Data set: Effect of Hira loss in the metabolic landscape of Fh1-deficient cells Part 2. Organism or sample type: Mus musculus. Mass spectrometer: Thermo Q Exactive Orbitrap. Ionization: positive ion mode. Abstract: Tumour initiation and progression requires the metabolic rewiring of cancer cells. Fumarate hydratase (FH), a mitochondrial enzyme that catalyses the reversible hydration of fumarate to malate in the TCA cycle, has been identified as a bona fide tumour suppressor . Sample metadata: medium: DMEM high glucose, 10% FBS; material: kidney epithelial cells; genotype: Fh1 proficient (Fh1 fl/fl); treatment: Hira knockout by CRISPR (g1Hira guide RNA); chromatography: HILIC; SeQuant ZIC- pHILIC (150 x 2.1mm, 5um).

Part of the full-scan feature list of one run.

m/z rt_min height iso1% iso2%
306.858 18.15 1.7e6 - -
266.865 18.17 4.6e6 2 13
200.894 18.19 4.5e6 - -
78.956 18.19 3.3e6 - -
160.901 18.21 2.7e7 1 14
282.839 18.21 3.1e6 3 21
176.875 18.24 1.2e7 1 22
94.930 18.24 5.3e6 - -
216.868 18.24 2.2e6 - -
298.813 18.24 1.7e6 - -
250.051 18.30 7.2e6 7 8
146.165 18.38 4.6e6 - -
171.113 18.45 3.9e6 - -
171.113 18.59 4.4e6 - -
102.128 18.62 1.9e6 - -
79.021 18.62 1.2e6 - -
146.165 18.68 4.4e6 - -
128.953 18.79 5.7e6 - -
144.927 18.79 1.9e6 - -
146.165 18.96 4.2e6 - -
79.021 19.13 1.2e6 - -
171.113 19.19 5.0e6 - -
102.128 19.25 1.8e6 - -
128.953 19.28 2.2e6 - -
79.021 19.34 1.2e6 - -
171.113 19.45 5.4e6 - -
102.128 19.45 2.0e6 - -
128.953 19.51 1.2e6 - -
79.021 19.53 1.3e6 - -
79.021 19.87 1.2e6 - -
114.091 19.94 1.1e6 - -
79.021 20.02 1.3e6 - -
79.021 20.17 1.2e6 - -
79.021 20.28 1.3e6 - -
171.113 20.32 6.5e6 - -
304.248 20.32 4.8e6 - -
287.221 20.32 2.1e6 - -
79.021 20.75 1.4e6 2 -
171.113 21.00 6.0e6 - -
146.165 21.00 2.9e6 - -
